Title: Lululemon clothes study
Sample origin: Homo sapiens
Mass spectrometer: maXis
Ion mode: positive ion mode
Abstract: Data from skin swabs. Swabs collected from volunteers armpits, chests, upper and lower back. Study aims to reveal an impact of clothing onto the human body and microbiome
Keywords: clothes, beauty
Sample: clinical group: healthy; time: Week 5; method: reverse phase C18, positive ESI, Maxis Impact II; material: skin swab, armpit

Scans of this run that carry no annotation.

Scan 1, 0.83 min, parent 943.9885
mz,intensity
187.968,14
336.046,5
339.101,13
545.796,14
606.800,11
749.917,19
760.644,23
782.170,26
788.795,19
821.717,29
901.989,32
921.254,11
943.990,100

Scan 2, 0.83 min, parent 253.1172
mz,intensity
83.088,31
93.041,21
139.051,26
142.950,26
194.115,29
198.948,26
216.934,26
222.160,31
234.918,23
234.953,46
235.135,27
236.055,21
240.929,26
253.117,100

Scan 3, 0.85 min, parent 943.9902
mz,intensity
215.038,15
269.134,13
312.056,14
379.122,15
562.990,8
587.506,4
609.133,8
678.984,16
718.754,12
787.510,16
826.898,10
842.900,18
914.546,9
943.997,100

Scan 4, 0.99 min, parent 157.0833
mz,intensity
97.028,22
111.965,18
132.948,18
133.978,31
143.885,18
157.081,100

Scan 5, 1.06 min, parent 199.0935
mz,intensity
99.044,16
113.047,21
113.062,18
134.107,16
141.056,12
152.008,19
174.973,18
177.004,15
177.957,13
177.978,12
182.989,19
188.974,17
194.978,14
199.091,100

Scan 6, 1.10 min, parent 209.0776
mz,intensity
105.036,16
111.080,18
113.007,20
127.112,16
134.013,13
149.061,12
151.079,14
163.039,28
184.966,15
191.017,13
191.113,26
191.970,13
193.040,12
209.077,100

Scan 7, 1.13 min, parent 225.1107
mz,intensity
167.000,92
196.090,62
198.933,59
201.984,43
203.055,100
206.103,62
207.065,70
209.153,62

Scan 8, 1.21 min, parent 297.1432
mz,intensity
125.081,34
139.049,43
168.956,15
169.083,16
191.074,13
193.095,18
237.077,22
239.115,25
239.238,18
244.939,28
281.912,27
288.934,25
289.188,34
297.147,100

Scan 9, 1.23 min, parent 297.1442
mz,intensity
97.058,33
121.037,23
183.029,31
191.077,27
235.067,23
253.021,15
261.904,23
288.981,19
291.023,25
297.147,100

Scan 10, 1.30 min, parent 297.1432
mz,intensity
121.043,13
135.115,13
139.051,12
173.073,14
183.097,16
230.011,16
257.060,8
270.944,11
278.918,9
297.146,100

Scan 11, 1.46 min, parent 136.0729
mz,intensity
135.743,12
136.073,100
136.096,18

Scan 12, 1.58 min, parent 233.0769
mz,intensity
95.925,25
105.030,12
107.089,17
139.006,17
207.048,25
213.904,25
215.026,27
233.075,100

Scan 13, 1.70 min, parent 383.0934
mz,intensity
157.081,25
185.037,23
225.120,18
239.106,26
245.881,21
272.888,11
283.081,22
328.114,36
330.313,15
342.103,27
356.191,12
383.097,100

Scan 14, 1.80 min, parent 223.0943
mz,intensity
101.021,31
155.811,16
163.111,27
179.032,29
207.059,22
220.276,12
223.093,100

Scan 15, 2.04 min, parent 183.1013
mz,intensity
99.075,28
107.054,29
124.083,28
125.058,32
130.963,26
137.093,47
137.122,33
141.956,30
141.975,28
147.084,32
159.971,79
165.089,48
181.043,37
183.099,100

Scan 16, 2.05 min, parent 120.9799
mz,intensity
84.960,100
102.969,31
120.980,26

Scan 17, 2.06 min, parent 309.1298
mz,intensity
139.046,17
228.037,21
229.127,15
255.870,15
257.130,16
266.861,16
272.923,17
284.090,15
293.112,20
309.130,100

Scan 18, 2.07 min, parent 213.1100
mz,intensity
99.045,23
160.994,28
164.962,24
165.902,22
167.064,19
167.971,11
175.954,21
181.041,22
187.120,19
191.022,30
194.159,29
195.942,18
197.100,22
213.109,100

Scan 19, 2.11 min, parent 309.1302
mz,intensity
84.073,26
85.065,18
110.033,15
119.053,10
174.912,16
194.987,13
201.040,10
269.046,14
292.054,15
293.041,14
293.198,12
307.162,14
307.197,14
309.132,100

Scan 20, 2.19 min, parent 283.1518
mz,intensity
107.052,25
177.007,18
180.078,18
202.041,24
210.989,21
211.059,27
219.099,22
223.102,21
259.133,22
262.062,27
263.903,18
265.130,18
272.082,20
283.149,100

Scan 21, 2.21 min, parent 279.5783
mz,intensity
98.972,13
142.999,13
146.026,16
146.999,13
153.054,15
154.066,15
179.064,15
184.074,18
185.052,15
185.084,17
259.159,14
268.071,100
269.066,14
277.072,18

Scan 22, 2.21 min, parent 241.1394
mz,intensity
121.094,14
123.083,11
137.095,19
143.107,11
147.077,12
168.041,14
169.104,18
181.055,17
183.097,9
185.077,24
218.139,24
219.013,14
230.014,13
241.142,100

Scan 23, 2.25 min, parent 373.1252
mz,intensity
115.040,24
163.078,24
184.101,24
202.106,23
255.062,27
257.057,24
269.062,26
273.886,26
283.067,25
284.147,25
298.848,24
353.097,32
359.102,24
373.126,100

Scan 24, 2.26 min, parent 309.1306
mz,intensity
114.091,27
133.088,20
137.095,24
139.056,28
163.034,20
184.141,20
221.022,24
225.073,29
227.073,19
267.047,35
286.077,20
288.072,21
304.149,28
309.134,100

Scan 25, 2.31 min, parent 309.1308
mz,intensity
116.033,19
125.099,19
136.043,26
145.046,21
149.098,21
186.087,20
195.059,17
215.038,18
245.105,22
267.057,24
268.083,24
276.062,24
291.179,28
309.130,100

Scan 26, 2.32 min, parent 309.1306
mz,intensity
113.060,27
120.079,25
130.091,24
166.943,21
183.100,30
197.074,25
219.031,28
239.057,21
249.106,23
271.177,24
278.852,25
304.083,22
307.130,36
309.130,100

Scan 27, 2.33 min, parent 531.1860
mz,intensity
241.099,24
251.126,20
252.123,17
322.960,19
330.100,19
343.077,20
346.142,19
391.952,21
442.109,22
467.866,19
527.921,19
529.188,44
529.272,18
531.184,100

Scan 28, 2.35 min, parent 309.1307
mz,intensity
115.114,17
137.048,18
139.046,22
152.075,29
153.098,18
168.108,19
180.054,17
213.083,30
219.093,17
226.012,22
239.078,18
291.085,21
292.149,17
309.131,100

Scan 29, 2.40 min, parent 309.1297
mz,intensity
83.057,11
145.082,18
173.157,22
220.102,14
233.136,13
234.180,14
243.061,11
254.138,12
273.112,13
278.077,14
290.073,12
291.124,11
292.190,13
309.133,100

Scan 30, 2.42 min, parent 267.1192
mz,intensity
139.053,64
177.012,67
198.128,60
203.109,56
209.079,100
209.113,58
225.108,51
232.097,45
249.083,44
249.153,49
250.065,53
250.154,47
251.096,42
267.120,93

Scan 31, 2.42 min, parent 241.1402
mz,intensity
97.068,25
98.976,17
123.043,15
149.130,18
151.075,14
153.091,15
161.098,21
197.117,19
197.176,24
207.131,16
217.084,22
225.111,16
231.103,14
241.140,100

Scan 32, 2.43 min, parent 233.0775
mz,intensity
145.101,26
158.996,35
177.007,28
180.003,17
189.131,18
197.106,17
207.138,23
216.020,17
217.105,21
219.013,22
222.083,32
225.082,17
231.091,17
233.078,100

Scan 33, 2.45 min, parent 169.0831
mz,intensity
87.075,8
97.990,22
109.028,20
129.091,27
151.072,26
153.096,33
169.084,100

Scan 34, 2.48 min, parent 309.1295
mz,intensity
130.045,18
151.116,18
153.049,17
165.016,14
177.057,17
193.085,17
195.073,14
202.057,18
211.050,17
222.989,15
223.078,14
225.043,15
303.077,15
309.132,100

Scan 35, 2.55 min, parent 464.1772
mz,intensity
149.062,49
162.075,52
193.085,48
211.070,64
225.112,54
232.076,52
247.148,56
261.933,49
266.147,62
295.123,57
381.110,51
402.010,49
462.159,67
464.180,100

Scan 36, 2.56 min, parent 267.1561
mz,intensity
136.036,9
139.074,12
157.051,11
178.146,12
184.056,16
197.033,10
211.148,17
211.878,10
227.046,14
249.111,13
249.143,14
250.153,12
251.128,13
267.155,100

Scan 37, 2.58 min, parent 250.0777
mz,intensity
85.025,13
97.025,13
107.050,27
115.040,22
158.997,21
173.123,13
182.994,17
193.062,53
204.163,13
218.981,14
219.019,19
221.053,17
237.033,15
250.078,100

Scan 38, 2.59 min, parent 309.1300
mz,intensity
109.068,17
125.057,15
130.054,18
165.088,16
175.128,18
186.146,17
193.062,19
206.052,17
207.139,18
247.048,15
247.128,19
273.148,15
293.120,20
309.133,100

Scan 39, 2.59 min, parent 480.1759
mz,intensity
120.083,69
120.986,65
177.087,62
193.087,58
202.066,62
250.083,78
253.085,60
265.083,58
277.085,58
283.151,69
295.097,60
300.158,65
368.094,62
480.170,100

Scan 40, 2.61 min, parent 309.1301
mz,intensity
139.060,13
143.110,12
159.997,14
197.017,11
205.015,11
207.096,14
234.076,13
251.197,19
265.179,14
269.965,17
272.079,13
291.180,12
292.179,12
309.130,100

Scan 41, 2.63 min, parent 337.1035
mz,intensity
98.968,16
171.109,12
180.078,11
181.052,12
209.078,14
218.969,11
227.019,12
229.009,13
243.160,11
279.084,23
293.126,14
297.122,12
299.055,11
337.105,100

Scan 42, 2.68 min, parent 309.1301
mz,intensity
98.976,19
130.089,16
169.016,16
169.099,21
189.128,21
227.010,29
227.124,16
240.031,18
241.065,21
258.064,19
273.161,24
292.081,16
307.126,18
309.131,100

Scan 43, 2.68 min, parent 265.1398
mz,intensity
121.067,12
168.051,12
169.026,16
183.089,13
207.068,13
207.098,20
208.098,12
221.114,11
231.076,12
235.071,12
248.091,13
249.106,13
249.145,32
265.140,100

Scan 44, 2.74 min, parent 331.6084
mz,intensity
98.976,24
148.001,26
149.063,47
159.079,28
181.045,51
195.015,22
216.104,24
224.070,25
291.037,34
292.932,24
295.046,26
299.062,24
320.106,100
329.108,41

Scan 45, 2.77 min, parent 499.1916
mz,intensity
153.019,26
163.042,26
240.058,20
281.114,26
283.121,19
308.072,23
309.973,18
321.123,19
348.145,22
375.162,17
380.166,24
410.652,19
444.214,18
499.196,100

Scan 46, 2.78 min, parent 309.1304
mz,intensity
96.081,57
139.049,100
139.074,50
141.123,43
157.031,56
164.081,57
164.983,46
212.061,44
247.148,51
248.066,59
267.145,49
289.195,46
291.098,46
307.238,44

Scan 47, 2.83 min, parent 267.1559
mz,intensity
102.057,31
108.047,29
129.053,26
164.071,27
174.026,37
185.113,29
222.021,32
228.067,36
231.143,28
248.933,31
249.153,42
250.153,49
258.085,34
267.156,100

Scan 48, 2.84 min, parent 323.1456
mz,intensity
121.098,27
139.049,23
145.060,24
188.081,26
195.121,25
223.129,25
235.129,24
242.099,28
273.046,27
280.047,25
280.113,30
295.207,28
305.133,23
323.146,100

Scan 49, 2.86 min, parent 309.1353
mz,intensity
169.101,25
181.051,27
201.006,26
219.012,27
237.030,33
237.093,31
241.099,20
266.150,22
273.128,20
280.110,22
286.067,20
290.143,20
307.150,100
309.132,69

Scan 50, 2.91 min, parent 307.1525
mz,intensity
109.026,11
127.025,15
129.127,14
144.012,15
162.022,22
163.024,14
168.090,11
202.111,13
271.127,11
285.061,13
290.144,19
299.127,12
305.126,12
307.152,100

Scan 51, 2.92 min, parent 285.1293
mz,intensity
95.065,21
107.085,23
113.060,42
169.073,26
179.069,22
184.087,24
231.169,20
248.032,22
253.126,22
255.040,22
265.072,29
269.105,20
283.081,28
285.131,100

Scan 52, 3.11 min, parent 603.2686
mz,intensity
209.049,28
223.099,8
227.060,26
245.067,35
246.070,8
263.080,37
283.034,8
328.131,8
394.198,7
415.111,9
415.165,100
416.168,23
419.154,11
433.173,11

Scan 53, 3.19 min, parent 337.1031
mz,intensity
103.039,22
158.996,16
195.126,19
198.055,18
218.086,16
244.061,16
249.093,18
263.085,16
285.085,23
292.796,17
300.786,17
301.104,16
335.186,23
337.107,100

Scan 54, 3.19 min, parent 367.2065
mz,intensity
193.087,31
223.117,27
226.162,25
236.848,28
239.094,26
265.030,25
289.141,27
308.107,28
326.067,37
326.153,29
349.191,26
365.052,25
365.192,73
367.209,100

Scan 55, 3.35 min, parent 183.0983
mz,intensity
84.022,20
85.099,17
95.088,20
99.048,14
113.968,15
140.050,20
141.958,47
150.061,23
159.966,36
161.075,21
161.100,15
162.010,14
162.958,15
183.098,100

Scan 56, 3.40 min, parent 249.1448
mz,intensity
119.086,9
133.109,9
135.078,9
164.045,8
175.123,10
177.089,8
192.072,13
194.056,11
196.028,13
230.047,6
230.080,12
231.145,9
238.081,11
249.145,100

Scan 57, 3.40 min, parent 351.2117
mz,intensity
107.085,30
129.096,28
152.038,28
162.047,31
179.106,33
235.094,70
236.082,30
251.127,29
292.012,32
293.174,43
304.191,28
320.189,43
335.183,29
351.212,100

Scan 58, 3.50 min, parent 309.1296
mz,intensity
94.029,14
109.066,18
131.976,19
133.072,14
157.094,18
167.108,16
173.115,14
203.004,18
215.172,14
231.030,19
270.082,22
287.136,17
289.113,18
309.131,100

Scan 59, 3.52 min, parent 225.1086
mz,intensity
93.072,61
122.031,100
127.067,69
127.107,75
149.089,94
181.078,78
186.092,75
188.045,86
208.143,89
209.067,53
209.087,89
209.162,67

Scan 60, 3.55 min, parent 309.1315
mz,intensity
109.091,18
135.113,18
137.095,27
137.127,18
149.140,24
187.142,18
220.046,18
245.046,39
249.086,21
262.075,23
270.102,37
286.075,20
292.170,20
309.129,100

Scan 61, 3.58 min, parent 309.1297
mz,intensity
85.025,16
123.039,17
137.097,18
150.044,16
162.022,17
162.110,18
173.092,17
187.148,15
240.129,15
245.049,28
247.082,15
265.176,17
292.268,15
309.132,100

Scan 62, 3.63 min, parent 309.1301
mz,intensity
98.974,19
117.087,17
123.037,18
135.115,17
144.007,21
153.106,21
176.039,18
205.124,17
222.980,19
261.067,19
298.074,19
307.153,31
307.189,18
309.132,100

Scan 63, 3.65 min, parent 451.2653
mz,intensity
115.078,27
147.041,26
205.092,26
224.004,29
226.102,25
233.081,27
237.160,30
249.159,24
254.147,24
293.211,31
324.153,27
370.099,25
449.226,36
449.251,100

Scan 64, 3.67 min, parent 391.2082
mz,intensity
149.132,14
171.106,19
177.123,16
199.102,14
203.086,15
208.102,15
233.075,16
235.097,14
281.084,15
330.997,14
358.087,14
382.659,20
389.248,19
391.206,100

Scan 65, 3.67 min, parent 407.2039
mz,intensity
111.044,18
123.047,17
205.089,34
230.126,15
234.030,15
249.115,16
251.051,18
251.125,76
285.852,18
293.121,15
303.108,17
340.271,22
405.244,16
407.204,100

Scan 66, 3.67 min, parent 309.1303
mz,intensity
117.093,24
121.104,26
123.045,18
175.128,18
177.052,19
181.081,20
216.096,29
237.111,21
239.115,24
249.143,20
279.164,18
290.222,23
299.034,22
309.129,100

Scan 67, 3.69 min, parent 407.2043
mz,intensity
124.046,14
209.044,13
220.063,20
222.103,15
233.117,12
251.127,22
294.134,15
316.856,15
330.323,12
351.190,13
389.152,13
390.198,13
405.221,19
407.203,100

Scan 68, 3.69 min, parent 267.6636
mz,intensity
144.016,45
162.024,53
164.017,55
165.128,67
171.067,57
183.102,100
191.058,47
201.037,47
214.156,53
229.115,82
244.877,55
249.147,53
251.127,47
266.139,47

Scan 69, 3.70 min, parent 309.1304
mz,intensity
135.045,27
139.048,21
179.061,18
187.125,20
226.086,17
247.151,20
262.213,51
264.194,17
290.219,27
299.157,17
307.108,17
307.167,22
307.190,19
309.132,100

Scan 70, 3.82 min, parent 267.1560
mz,intensity
98.059,17
113.059,28
140.112,18
183.099,20
185.118,20
208.034,17
211.131,16
223.069,19
225.108,22
236.067,24
243.051,18
246.072,20
246.103,22
267.155,100

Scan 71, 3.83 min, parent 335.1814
mz,intensity
96.089,8
151.096,9
169.114,9
173.044,8
185.093,9
203.072,7
214.110,9
225.108,8
233.102,9
239.047,7
275.126,7
322.055,10
328.224,8
335.182,100

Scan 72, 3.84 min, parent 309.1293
mz,intensity
97.099,21
136.117,19
151.079,20
159.102,19
186.056,25
189.136,19
231.057,20
244.030,18
245.145,20
265.088,23
275.205,34
293.210,38
298.163,21
309.132,100

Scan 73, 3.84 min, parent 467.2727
mz,intensity
139.053,20
143.088,18
160.050,19
161.092,18
215.149,21
234.125,18
243.048,18
269.918,18
325.215,21
355.132,18
384.339,30
438.069,22
465.232,41
467.276,100

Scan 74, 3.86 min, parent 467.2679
mz,intensity
139.049,26
157.124,26
209.150,22
237.148,21
251.163,51
265.144,37
308.156,21
313.916,22
334.995,24
398.002,24
464.777,24
465.243,54
465.287,30
467.272,100

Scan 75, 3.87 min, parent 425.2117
mz,intensity
151.040,52
165.093,44
183.107,44
209.078,58
225.112,44
231.118,44
233.026,45
237.160,47
249.124,45
251.092,59
406.249,50
423.198,83
423.239,62
425.216,100

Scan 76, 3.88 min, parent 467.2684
mz,intensity
139.047,44
149.098,38
157.126,33
192.086,31
213.106,32
240.138,39
251.129,48
251.158,43
364.089,33
374.125,37
393.222,35
447.161,36
465.220,67
465.248,100

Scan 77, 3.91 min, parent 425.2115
mz,intensity
109.064,49
167.095,24
169.080,27
197.131,27
231.106,25
237.062,23
257.115,25
280.110,27
301.114,23
369.100,29
404.100,27
423.214,31
423.246,44
425.214,100

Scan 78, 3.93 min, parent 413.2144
mz,intensity
99.036,16
100.047,15
107.085,15
177.131,18
179.104,15
183.134,16
189.141,14
203.078,17
209.150,15
211.139,17
327.182,16
332.310,17
379.250,17
413.213,100

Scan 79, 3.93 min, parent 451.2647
mz,intensity
164.107,19
167.108,17
188.091,19
238.170,17
252.211,16
265.153,20
267.125,16
289.076,16
341.135,17
390.234,16
418.205,17
437.115,17
449.249,62
451.266,100

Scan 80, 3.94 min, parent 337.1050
mz,intensity
102.055,9
121.043,13
161.102,15
200.089,13
209.119,11
219.042,13
223.114,12
235.960,11
277.151,11
307.028,12
319.186,11
335.180,20
335.220,17
337.104,100

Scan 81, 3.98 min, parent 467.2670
mz,intensity
225.114,22
235.098,26
251.118,37
251.168,22
309.165,37
336.199,22
344.945,32
352.190,21
406.494,26
449.176,24
449.290,22
465.237,45
465.273,35
467.266,100

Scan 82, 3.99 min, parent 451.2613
mz,intensity
129.092,18
200.072,17
233.111,22
273.105,18
295.148,17
335.186,26
335.239,15
337.189,16
393.215,15
431.253,21
449.214,20
449.254,54
449.669,18
451.266,100

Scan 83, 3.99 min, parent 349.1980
mz,intensity
150.087,23
165.070,27
193.120,25
241.074,25
269.144,33
287.126,27
291.206,21
293.215,25
313.316,25
319.142,29
329.192,32
331.229,29
333.207,24
349.196,100

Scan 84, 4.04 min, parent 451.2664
mz,intensity
163.067,15
171.098,15
173.063,16
209.079,20
285.142,18
295.189,15
335.190,43
336.184,23
351.191,17
392.132,22
433.173,16
435.260,15
449.250,50
451.269,100

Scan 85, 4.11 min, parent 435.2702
mz,intensity
114.097,27
213.115,20
227.127,33
229.133,19
245.108,19
261.112,30
319.159,23
320.870,20
383.215,27
401.221,34
402.227,24
415.225,21
419.226,28
435.274,100

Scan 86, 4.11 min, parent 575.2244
mz,intensity
81.074,16
153.093,15
209.024,18
258.131,15
261.111,53
333.208,28
337.105,100
337.196,60
359.193,19
415.006,16
438.924,17
510.933,20
572.051,17
573.293,16

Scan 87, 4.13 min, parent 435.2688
mz,intensity
214.108,18
245.108,23
247.136,19
249.115,32
338.650,20
390.227,21
401.220,19
410.136,18
411.222,29
413.130,24
415.290,18
433.221,31
433.264,19
435.269,100

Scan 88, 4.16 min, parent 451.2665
mz,intensity
99.085,29
151.033,28
165.063,24
215.068,23
232.037,24
251.125,27
275.127,36
351.173,27
410.229,24
433.199,24
449.196,32
449.252,41
449.288,33
451.263,100

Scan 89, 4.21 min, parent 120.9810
mz,intensity
84.961,100
102.969,33
107.015,26
115.008,23
120.978,30

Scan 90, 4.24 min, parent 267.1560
mz,intensity
129.014,21
149.096,19
152.038,13
190.129,13
203.015,11
209.122,10
226.233,8
230.939,13
233.921,15
249.124,8
250.941,19
257.067,11
263.095,15
267.153,100

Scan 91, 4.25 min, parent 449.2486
mz,intensity
125.100,11
205.121,12
245.140,20
246.144,12
303.118,11
309.162,15
337.174,10
391.214,11
419.260,10
431.243,16
447.209,19
447.246,11
447.280,12
449.251,100
